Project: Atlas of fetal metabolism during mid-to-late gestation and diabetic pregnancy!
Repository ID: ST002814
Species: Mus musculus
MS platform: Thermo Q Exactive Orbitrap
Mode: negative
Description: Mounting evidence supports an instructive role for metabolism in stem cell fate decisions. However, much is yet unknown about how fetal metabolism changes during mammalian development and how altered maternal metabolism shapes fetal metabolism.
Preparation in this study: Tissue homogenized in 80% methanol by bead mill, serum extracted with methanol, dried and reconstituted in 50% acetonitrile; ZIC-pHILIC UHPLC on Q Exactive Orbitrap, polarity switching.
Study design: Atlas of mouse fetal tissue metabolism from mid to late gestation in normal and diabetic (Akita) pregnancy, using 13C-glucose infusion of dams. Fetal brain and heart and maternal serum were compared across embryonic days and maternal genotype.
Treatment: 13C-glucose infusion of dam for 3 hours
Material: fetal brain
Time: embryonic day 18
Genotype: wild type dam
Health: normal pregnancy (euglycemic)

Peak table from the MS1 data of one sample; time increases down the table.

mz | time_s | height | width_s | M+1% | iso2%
462.0032 | 737 | 3.8e4 | 13 | - | -
185.0264 | 737 | 3.4e4 | 56 | - | -
286.0567 | 737 | 3.2e4 | 13 | - | -
209.0083 | 737 | 3.1e4 | 23 | - | -
114.9567 | 737 | 2.0e4 | 352 | - | -
89.0414 | 737 | 2.0e4 | 422 | - | -
446.0171 | 737 | 1.7e4 | 26 | - | -
729.0511 | 737 | 1.6e4 | 19 | - | -
157.0606 | 737 | 1.6e4 | 94 | - | -
294.9934 | 737 | 1.2e4 | 23 | - | -
199.0967 | 737 | 1.1e4 | 354 | - | -
685.0948 | 740 | 1.6e5 | 19 | 23 | -
319.9041 | 740 | 1.1e5 | 30 | - | -
302.1907 | 740 | 7.0e4 | 19 | - | -
701.0613 | 740 | 7.0e4 | 23 | 31 | -
320.0983 | 740 | 5.6e4 | 19 | - | -
301.9161 | 740 | 5.2e4 | 16 | - | -
490.1241 | 740 | 4.6e4 | 16 | - | -
707.0738 | 740 | 4.5e4 | 26 | - | -
723.0430 | 740 | 3.1e4 | 23 | - | -
184.9311 | 740 | 2.9e4 | 23 | - | -
182.9967 | 740 | 2.8e4 | 137 | - | -
184.9513 | 740 | 2.6e4 | 60 | - | -
195.0322 | 740 | 2.5e4 | 26 | - | -
301.9067 | 740 | 2.4e4 | 16 | - | -
502.5655 | 740 | 2.2e4 | 12 | - | -
478.0043 | 740 | 2.0e4 | 16 | - | -
783.0667 | 740 | 1.9e4 | 19 | - | -
117.0543 | 740 | 1.7e4 | 430 | - | -
185.0807 | 740 | 1.3e4 | 418 | - | -
127.0751 | 740 | 1.1e4 | 379 | - | -
187.0600 | 740 | 9.3e3 | 78 | - | -
71.2378 | 743 | 1.8e5 | 16 | - | -
137.5313 | 743 | 1.7e5 | 16 | - | -
984.1805 | 743 | 1.6e5 | 16 | 46 | 21
324.0750 | 743 | 1.5e5 | 23 | - | -
502.0121 | 743 | 1.5e5 | 23 | 29 | -
172.0603 | 743 | 1.4e5 | 19 | - | -
80.0156 | 743 | 1.3e5 | 19 | - | -
679.0803 | 743 | 1.2e5 | 19 | 30 | -
380.0283 | 743 | 1.2e5 | 16 | 12 | -
284.0406 | 743 | 1.1e5 | 19 | - | -
182.9356 | 743 | 1.0e5 | 26 | - | -
196.0604 | 743 | 9.2e4 | 19 | - | -
398.0384 | 743 | 8.3e4 | 19 | - | -
182.9548 | 743 | 7.8e4 | 130 | - | -
194.0289 | 743 | 7.4e4 | 30 | - | -
665.0907 | 743 | 7.4e4 | 16 | - | -
173.0079 | 743 | 7.1e4 | 19 | - | -
325.0787 | 743 | 6.7e4 | 16 | - | -
150.5209 | 743 | 6.0e4 | 16 | - | -
852.2182 | 743 | 5.5e4 | 16 | - | -
761.0865 | 743 | 5.0e4 | 16 | - | -
71.2367 | 743 | 4.9e4 | 12 | - | -
73.6803 | 743 | 4.4e4 | 16 | - | -
362.0177 | 743 | 4.4e4 | 16 | - | -
501.0160 | 743 | 4.0e4 | 16 | - | -
380.0006 | 743 | 3.7e4 | 26 | - | -
129.0276 | 743 | 3.7e4 | 16 | - | -
184.9331 | 743 | 3.5e4 | 116 | - | -
346.0578 | 743 | 3.1e4 | 19 | - | -
326.0820 | 743 | 2.7e4 | 12 | - | -
75.5129 | 743 | 2.6e4 | 16 | - | -
107.5206 | 743 | 2.5e4 | 16 | - | -
129.5157 | 743 | 2.3e4 | 19 | - | -
213.0633 | 743 | 2.3e4 | 12 | - | -
73.6792 | 743 | 2.1e4 | 16 | - | -
100.0390 | 743 | 1.9e4 | 63 | - | -
126.0547 | 743 | 1.7e4 | 46 | - | -
160.0246 | 743 | 1.7e4 | 16 | - | -
258.0611 | 743 | 1.7e4 | 12 | - | -
237.1334 | 743 | 1.5e4 | 36 | - | -
510.5545 | 743 | 1.4e4 | 12 | - | -
80.2664 | 743 | 1.4e4 | 16 | - | -
432.0067 | 743 | 1.4e4 | 16 | - | -
250.1443 | 743 | 1.4e4 | 289 | - | -
261.1491 | 743 | 1.3e4 | 195 | - | -
118.9029 | 743 | 1.2e4 | 168 | - | -
152.0705 | 743 | 1.1e4 | 331 | - | -
122.0234 | 743 | 1.1e4 | 332 | - | -
358.0084 | 746 | 1.5e5 | 26 | 15 | -
531.1489 | 746 | 9.7e4 | 26 | 18 | -
440.0073 | 746 | 8.8e4 | 26 | - | -
319.9873 | 746 | 7.6e4 | 13 | - | -
423.0387 | 746 | 7.3e4 | 23 | - | -
362.0302 | 746 | 6.6e4 | 19 | - | -
320.0924 | 746 | 6.5e4 | 19 | - | -
302.0656 | 746 | 6.2e4 | 19 | - | -
302.1051 | 746 | 5.6e4 | 16 | - | -
417.9922 | 746 | 4.9e4 | 16 | - | -
687.0715 | 746 | 3.5e4 | 16 | - | -
306.0643 | 746 | 3.3e4 | 19 | - | -
86.0230 | 746 | 2.3e4 | 26 | - | -
874.1975 | 746 | 2.2e4 | 16 | - | -
281.2673 | 746 | 1.3e4 | 47 | - | -
358.0178 | 749 | 1.0e5 | 30 | 16 | -
182.9880 | 749 | 9.7e4 | 26 | - | -
815.2424 | 749 | 6.1e4 | 20 | - | -
535.9946 | 749 | 4.9e4 | 23 | - | -
128.0703 | 749 | 1.6e4 | 43 | - | -
